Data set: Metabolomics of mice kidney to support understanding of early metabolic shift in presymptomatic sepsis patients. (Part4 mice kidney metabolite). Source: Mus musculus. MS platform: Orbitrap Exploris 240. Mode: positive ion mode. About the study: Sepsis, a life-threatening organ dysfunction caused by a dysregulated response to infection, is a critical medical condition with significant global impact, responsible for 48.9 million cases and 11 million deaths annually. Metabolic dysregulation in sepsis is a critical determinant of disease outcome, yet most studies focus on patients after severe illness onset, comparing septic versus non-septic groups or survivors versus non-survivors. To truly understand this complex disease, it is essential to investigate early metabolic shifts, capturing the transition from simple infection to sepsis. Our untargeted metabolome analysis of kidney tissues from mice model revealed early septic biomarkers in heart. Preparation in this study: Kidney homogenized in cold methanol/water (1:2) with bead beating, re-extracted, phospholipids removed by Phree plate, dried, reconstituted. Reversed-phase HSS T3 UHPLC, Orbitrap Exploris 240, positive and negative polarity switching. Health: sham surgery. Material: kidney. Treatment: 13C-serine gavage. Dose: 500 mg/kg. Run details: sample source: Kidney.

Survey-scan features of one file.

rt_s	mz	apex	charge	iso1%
2	73.065	3.3e6	-	-
17	132.958	1.7e6	1	3
18	117.959	2.3e6	1	1
55	203.223	3.1e7	1	11
55	129.139	3.4e6	1	7
55	117.959	1.5e6	-	-
57	146.165	1.0e7	1	7
61	84.960	4.0e6	1	1
61	72.081	2.5e6	1	4
61	119.019	2.1e6	1	13
64	147.113	4.5e6	1	7
64	169.095	3.0e6	-	-
64	191.077	3.0e6	-	-
64	130.086	1.9e6	1	7
65	122.924	1.0e7	-	-
65	180.904	6.7e6	-	-
65	242.925	6.2e6	-	-
65	258.899	5.5e6	-	-
65	196.878	5.4e6	-	-
65	207.051	3.5e6	-	-
65	164.930	3.4e6	-	-
65	274.873	3.3e6	-	-
65	226.951	3.2e6	-	-
65	90.977	3.1e6	-	-
65	223.025	2.5e6	-	-
65	190.912	2.4e6	-	-
65	174.938	2.3e6	-	-
65	106.951	2.2e6	-	-
65	158.964	2.1e6	-	-
65	212.852	1.9e6	-	-
65	142.948	1.7e6	-	-
66	219.027	1.2e7	-	-
66	112.896	3.3e6	-	-
67	203.053	1.6e7	1	7
67	205.155	5.1e6	1	10
67	76.039	2.4e6	-	-
67	241.031	2.0e6	1	10
67	412.113	1.8e6	1	11
68	170.092	4.7e6	1	7
68	198.097	4.6e6	1	6
